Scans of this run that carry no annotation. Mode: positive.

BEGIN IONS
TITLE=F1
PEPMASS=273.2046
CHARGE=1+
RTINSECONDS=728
111.139 4
129.084 7
143.092 77
161.103 100
241.183 17
END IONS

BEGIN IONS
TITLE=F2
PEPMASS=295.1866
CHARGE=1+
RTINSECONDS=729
183.114 100
223.231 6
232.954 84
233.984 5
251.209 8
259.264 5
265.274 15
266.324 5
277.340 36
END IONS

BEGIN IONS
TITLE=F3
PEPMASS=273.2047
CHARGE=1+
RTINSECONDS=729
129.079 6
143.081 70
161.039 100
241.186 16
END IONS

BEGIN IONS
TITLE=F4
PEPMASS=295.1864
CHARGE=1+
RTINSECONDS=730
183.072 67
219.005 5
232.916 100
234.000 5
235.084 6
237.061 7
238.272 5
245.299 5
252.227 5
253.250 6
263.306 22
265.117 22
266.231 6
267.252 4
280.339 5
END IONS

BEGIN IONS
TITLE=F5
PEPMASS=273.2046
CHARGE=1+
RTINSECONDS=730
129.052 6
143.071 69
161.056 100
241.189 17
END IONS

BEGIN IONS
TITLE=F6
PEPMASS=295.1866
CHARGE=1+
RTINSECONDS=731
183.035 81
223.122 4
225.174 5
232.888 100
233.964 10
235.273 7
237.165 5
238.299 6
239.244 4
245.226 4
251.171 10
252.241 7
254.209 6
263.241 30
264.242 4
265.112 12
267.266 6
278.310 4
279.241 6
280.260 6
END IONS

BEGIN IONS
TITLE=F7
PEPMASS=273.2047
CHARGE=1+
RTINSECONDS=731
129.081 8
143.107 72
161.104 100
241.204 19
END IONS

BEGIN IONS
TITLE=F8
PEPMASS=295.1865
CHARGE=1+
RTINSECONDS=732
183.085 57
207.073 5
223.145 4
232.875 100
233.741 6
251.026 10
263.228 18
264.170 7
265.169 15
267.162 4
277.262 25
280.150 6
END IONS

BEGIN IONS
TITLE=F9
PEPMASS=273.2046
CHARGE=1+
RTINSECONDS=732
129.102 8
143.075 79
161.100 100
228.145 4
241.140 17
END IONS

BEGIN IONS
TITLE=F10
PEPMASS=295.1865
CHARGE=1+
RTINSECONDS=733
183.112 49
218.952 5
232.906 100
234.017 8
245.269 4
251.037 7
263.219 16
265.127 9
277.291 22
280.338 4
END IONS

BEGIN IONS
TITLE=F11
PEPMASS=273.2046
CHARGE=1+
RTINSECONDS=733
129.112 6
143.095 76
161.082 100
228.163 4
241.187 17
END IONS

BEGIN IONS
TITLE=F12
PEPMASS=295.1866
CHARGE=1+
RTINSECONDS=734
183.042 59
232.914 100
233.960 5
238.267 6
251.066 12
252.181 5
263.288 20
264.265 7
265.125 19
267.204 4
277.267 32
279.204 5
END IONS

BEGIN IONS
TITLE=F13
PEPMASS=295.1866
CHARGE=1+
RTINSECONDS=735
183.053 56
218.982 5
223.156 4
232.962 100
234.001 5
238.212 6
249.217 5
250.972 10
252.279 4
264.229 9
265.089 12
267.192 5
277.316 33
279.074 5
280.259 5
END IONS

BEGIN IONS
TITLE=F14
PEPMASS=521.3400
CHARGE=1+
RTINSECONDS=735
502.673 100
503.579 62
END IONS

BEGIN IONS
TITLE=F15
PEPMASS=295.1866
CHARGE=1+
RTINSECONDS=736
183.067 54
232.924 100
233.893 5
237.074 4
238.124 5
251.016 9
263.250 20
264.119 5
265.101 14
266.327 4
277.285 20
END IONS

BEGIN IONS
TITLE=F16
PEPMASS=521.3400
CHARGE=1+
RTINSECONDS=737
502.658 100
503.471 45
END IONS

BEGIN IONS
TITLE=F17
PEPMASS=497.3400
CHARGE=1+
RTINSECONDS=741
184.150 49
478.656 100
479.432 28
END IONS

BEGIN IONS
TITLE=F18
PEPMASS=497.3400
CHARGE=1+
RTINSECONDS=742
185.082 11
479.366 100
END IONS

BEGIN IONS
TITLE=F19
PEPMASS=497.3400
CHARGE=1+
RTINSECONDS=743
184.079 100
185.048 9
479.339 84
END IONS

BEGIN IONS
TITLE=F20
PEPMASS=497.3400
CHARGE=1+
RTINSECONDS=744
184.117 100
185.071 8
479.391 83
END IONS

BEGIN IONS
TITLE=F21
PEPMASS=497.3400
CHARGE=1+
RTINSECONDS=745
184.101 100
185.084 8
479.395 76
END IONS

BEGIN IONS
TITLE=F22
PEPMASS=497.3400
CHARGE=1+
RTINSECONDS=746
184.101 30
478.652 100
479.429 25
END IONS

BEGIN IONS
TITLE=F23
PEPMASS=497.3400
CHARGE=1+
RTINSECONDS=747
184.071 28
478.577 100
479.340 26
END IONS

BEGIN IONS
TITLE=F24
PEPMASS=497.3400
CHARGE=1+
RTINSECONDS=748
478.680 100
END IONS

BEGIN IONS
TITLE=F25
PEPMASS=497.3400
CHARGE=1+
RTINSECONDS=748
184.136 33
478.683 100
479.440 30
END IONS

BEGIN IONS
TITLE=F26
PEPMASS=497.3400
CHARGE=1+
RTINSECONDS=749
184.233 100
185.069 5
479.405 54
END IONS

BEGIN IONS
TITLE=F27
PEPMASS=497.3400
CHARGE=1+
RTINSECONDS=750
478.674 100
479.433 37
END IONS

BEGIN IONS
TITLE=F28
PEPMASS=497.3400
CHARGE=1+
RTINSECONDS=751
184.057 48
185.028 5
478.400 100
479.337 57
END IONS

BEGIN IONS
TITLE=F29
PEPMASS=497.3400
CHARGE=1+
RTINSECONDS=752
184.099 26
478.553 100
479.356 32
END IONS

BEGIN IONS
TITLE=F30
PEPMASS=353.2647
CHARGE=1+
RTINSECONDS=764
185.112 17
193.100 12
199.141 8
211.179 14
217.263 8
252.288 12
253.217 13
279.258 25
281.205 21
293.169 75
294.071 10
295.358 21
297.311 17
307.288 25
308.213 39
309.231 44
310.322 18
311.055 17
317.384 12
319.298 20
320.340 45
321.280 59
322.796 100
325.010 57
335.390 99
336.261 21
338.276 19
340.844 8
END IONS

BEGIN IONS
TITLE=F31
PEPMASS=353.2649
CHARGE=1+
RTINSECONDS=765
178.223 9
211.028 9
215.104 9
229.159 9
240.298 19
251.098 12
254.306 14
255.308 14
265.118 14
271.340 11
279.193 9
289.343 9
291.064 12
293.122 100
294.121 12
296.248 11
297.257 21
308.234 35
309.084 58
310.249 30
311.117 35
321.379 46
322.270 13
323.073 76
325.063 77
335.353 94
336.345 28
341.025 15
END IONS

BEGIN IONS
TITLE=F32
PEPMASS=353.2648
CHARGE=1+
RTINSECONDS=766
183.155 19
213.173 18
237.240 13
239.160 24
281.293 35
287.761 27
290.999 24
293.190 67
294.044 15
295.124 44
297.342 36
307.281 24
308.366 40
309.257 44
310.246 33
311.222 30
320.383 49
321.316 64
323.134 100
324.206 17
325.055 100
325.997 23
333.303 26
334.671 15
335.410 98
339.269 23
347.305 15
351.195 13
END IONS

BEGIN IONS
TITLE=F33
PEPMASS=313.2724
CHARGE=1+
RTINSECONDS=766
95.126 38
97.126 13
103.124 5
109.137 37
111.144 8
123.117 23
125.129 7
137.153 15
151.130 8
165.152 7
221.252 7
239.262 42
257.310 100
281.309 16
END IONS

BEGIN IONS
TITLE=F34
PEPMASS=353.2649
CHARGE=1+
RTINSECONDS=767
151.035 11
173.194 11
175.147 22
216.186 15
269.272 10
277.181 13
279.236 13
283.206 10
293.104 87
294.079 21
295.276 13
297.299 47
306.729 43
307.364 47
309.241 44
311.160 29
320.214 53
321.328 51
322.915 93
323.979 12
325.236 100
326.280 10
335.314 78
336.269 29
337.216 11
338.192 18
349.325 15
351.370 13
END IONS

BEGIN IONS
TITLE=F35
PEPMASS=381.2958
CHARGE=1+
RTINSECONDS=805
179.157 11
189.219 28
209.079 17
210.135 22
269.078 47
279.229 13
283.351 40
291.155 42
295.217 18
305.258 18
320.105 27
321.301 58
322.163 23
323.284 21
324.404 16
325.267 67
331.405 14
335.355 57
336.323 74
337.302 38
338.264 27
345.749 20
348.672 15
349.372 100
351.244 33
353.249 17
362.106 12
363.249 74
END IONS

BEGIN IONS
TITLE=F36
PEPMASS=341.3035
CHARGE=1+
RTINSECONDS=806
113.039 5
121.131 6
123.144 85
125.146 19
131.152 6
135.124 11
137.144 58
139.140 9
145.135 7
151.151 30
163.193 10
165.178 22
173.174 10
177.215 5
181.220 5
187.221 17
193.180 12
201.203 19
207.235 6
215.202 16
229.209 12
243.308 6
265.312 10
267.324 100
277.306 6
285.974 13
295.206 8
325.034 14
END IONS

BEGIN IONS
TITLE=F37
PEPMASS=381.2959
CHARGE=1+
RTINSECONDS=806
149.185 11
210.183 14
237.205 23
255.289 11
269.048 32
280.331 9
291.341 12
292.790 14
307.751 10
309.182 15
319.108 9
320.207 13
321.266 74
323.721 9
325.256 26
335.325 76
336.279 25
337.259 11
338.285 12
339.303 9
349.308 100
350.211 10
351.209 17
353.339 25
354.298 8
363.373 80
372.453 12
373.291 11
END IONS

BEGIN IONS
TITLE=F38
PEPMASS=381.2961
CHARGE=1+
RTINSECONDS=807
159.032 9
210.197 14
211.125 13
213.228 10
247.280 28
269.161 56
269.895 9
283.284 60
291.303 13
293.249 9
294.248 21
307.358 14
310.283 9
320.255 18
321.286 57
322.104 26
325.050 28
326.138 13
335.359 71
349.232 86
349.900 12
352.380 12
353.079 13
363.273 100
364.212 12
365.391 12
372.266 30
376.365 16
END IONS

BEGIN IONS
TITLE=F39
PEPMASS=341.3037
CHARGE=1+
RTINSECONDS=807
109.095 25
111.130 17
123.144 23
125.131 5
137.107 14
151.149 7
201.162 5
215.174 4
249.253 9
267.302 24
285.315 100
309.258 5
END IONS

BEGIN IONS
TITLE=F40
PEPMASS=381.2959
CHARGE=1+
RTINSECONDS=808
147.181 9
167.015 8
171.122 6
181.121 7
209.219 7
210.047 12
215.195 6
255.267 8
269.149 30
278.936 6
283.353 30
291.299 24
292.278 7
293.294 7
295.223 13
321.230 40
322.059 14
325.078 33
334.786 9
337.263 22
349.224 72
349.947 5
353.218 14
358.342 7
362.411 9
363.333 100
364.302 15
372.365 19
END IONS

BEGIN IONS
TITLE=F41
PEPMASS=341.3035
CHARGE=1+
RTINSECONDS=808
103.117 10
111.138 58
123.132 93
137.147 57
139.171 6
151.179 27
153.164 11
163.209 8
165.178 15
173.219 12
179.205 11
187.201 15
191.245 5
193.192 18
201.219 19
207.203 4
243.279 7
249.290 36
267.319 100
277.217 6
291.260 4
295.309 5
309.383 15
323.336 10
325.125 10
END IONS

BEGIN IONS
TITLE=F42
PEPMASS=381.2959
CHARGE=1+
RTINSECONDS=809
167.066 18
173.039 12
210.101 16
223.082 11
251.227 25
265.221 10
269.005 28
281.139 13
291.172 31
293.168 11
305.372 11
307.325 14
310.193 13
319.132 9
321.262 76
322.306 32
325.399 30
335.254 84
336.363 48
337.275 12
338.104 20
339.293 11
345.377 24
349.301 68
350.320 13
351.428 23
353.264 25
363.393 100
END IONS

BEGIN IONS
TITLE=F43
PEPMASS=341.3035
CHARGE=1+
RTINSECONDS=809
109.120 26
111.105 16
123.112 22
125.139 5
137.103 14
151.103 7
165.154 4
201.224 5
215.203 5
249.307 8
267.295 26
285.317 100
END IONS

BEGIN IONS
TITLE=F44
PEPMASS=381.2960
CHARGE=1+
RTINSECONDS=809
199.154 17
210.119 17
211.171 13
234.892 7
237.027 8
255.319 9
269.024 38
283.352 33
293.150 10
305.343 19
308.139 19
319.123 13
321.341 52
324.263 10
325.121 23
332.048 7
335.305 52
337.347 38
339.316 16
341.409 9
345.326 28
349.189 100
351.390 11
353.287 17
363.332 86
364.207 13
365.177 11
377.165 12
END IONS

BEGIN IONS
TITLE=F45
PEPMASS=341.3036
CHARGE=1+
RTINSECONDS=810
109.143 25
111.138 16
123.130 22
125.123 5
137.145 12
151.140 8
165.145 5
187.142 4
215.191 4
267.319 24
285.350 100
309.145 6
323.276 4
END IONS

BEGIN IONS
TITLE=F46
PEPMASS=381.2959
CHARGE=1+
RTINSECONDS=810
167.123 27
210.188 29
239.154 19
255.132 18
269.189 50
279.277 30
283.339 46
291.215 35
293.057 26
295.324 15
306.038 14
319.014 22
321.370 31
325.248 17
335.292 71
336.375 65
337.301 39
338.314 28
349.186 100
350.167 13
350.903 25
352.260 54
353.342 40
359.233 18
362.276 26
363.292 91
364.080 20
372.781 45
END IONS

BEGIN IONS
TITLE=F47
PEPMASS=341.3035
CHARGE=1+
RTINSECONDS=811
103.088 12
109.140 97
111.140 69
121.159 11
123.153 90
125.142 17
135.136 10
137.166 60
139.082 8
149.147 13
151.154 22
153.176 10
159.203 7
165.155 17
173.129 12
187.217 13
201.252 14
207.218 8
215.201 18
229.280 12
243.247 10
249.270 40
265.290 12
267.302 100
277.293 9
309.295 26
323.227 16
325.080 14
END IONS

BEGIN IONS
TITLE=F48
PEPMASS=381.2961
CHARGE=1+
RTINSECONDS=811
173.153 10
210.111 19
250.105 7
256.249 7
264.979 12
269.176 31
283.316 47
291.267 21
293.124 16
297.289 13
301.288 9
311.293 11
312.348 11
321.261 100
322.293 20
323.162 9
325.285 28
335.215 57
336.378 21
337.296 11
338.406 19
349.182 74
349.901 18
351.080 11
353.349 19
363.333 80
366.278 9
371.918 12
END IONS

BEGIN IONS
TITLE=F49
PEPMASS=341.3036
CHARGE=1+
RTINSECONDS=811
123.151 22
125.125 5
137.124 15
151.152 8
165.201 5
215.239 4
267.333 27
285.346 100
309.327 5
END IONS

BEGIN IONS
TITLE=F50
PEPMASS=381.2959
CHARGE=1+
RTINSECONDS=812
173.226 15
191.246 8
210.267 47
213.136 13
223.131 13
227.228 13
237.101 9
248.154 9
257.314 11
269.136 17
291.245 48
293.298 8
319.720 15
321.172 86
322.002 17
325.198 35
330.733 12
335.222 83
337.245 17
339.417 9
345.428 9
349.248 100
350.242 8
351.105 8
362.729 10
365.342 32
371.400 23
372.398 12
END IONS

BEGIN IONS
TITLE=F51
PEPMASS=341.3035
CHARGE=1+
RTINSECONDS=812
109.133 95
121.146 11
123.119 82
135.152 10
137.111 51
151.152 25
153.187 12
159.175 6
163.162 5
165.133 18
167.142 9
173.135 13
177.195 7
181.133 4
187.172 12
201.199 16
209.257 5
215.226 15
229.204 13
243.295 7
249.313 38
267.333 100
277.293 7
295.311 4
297.255 5
309.386 22
323.361 12
325.148 7
END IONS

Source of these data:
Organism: Homo sapiens
Acquired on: LTQ Orbitrap Velos (Thermo Scientific)
Material: maternal plasma
Project: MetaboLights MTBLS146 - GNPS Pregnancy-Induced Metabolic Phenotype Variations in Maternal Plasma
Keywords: Homo sapiens
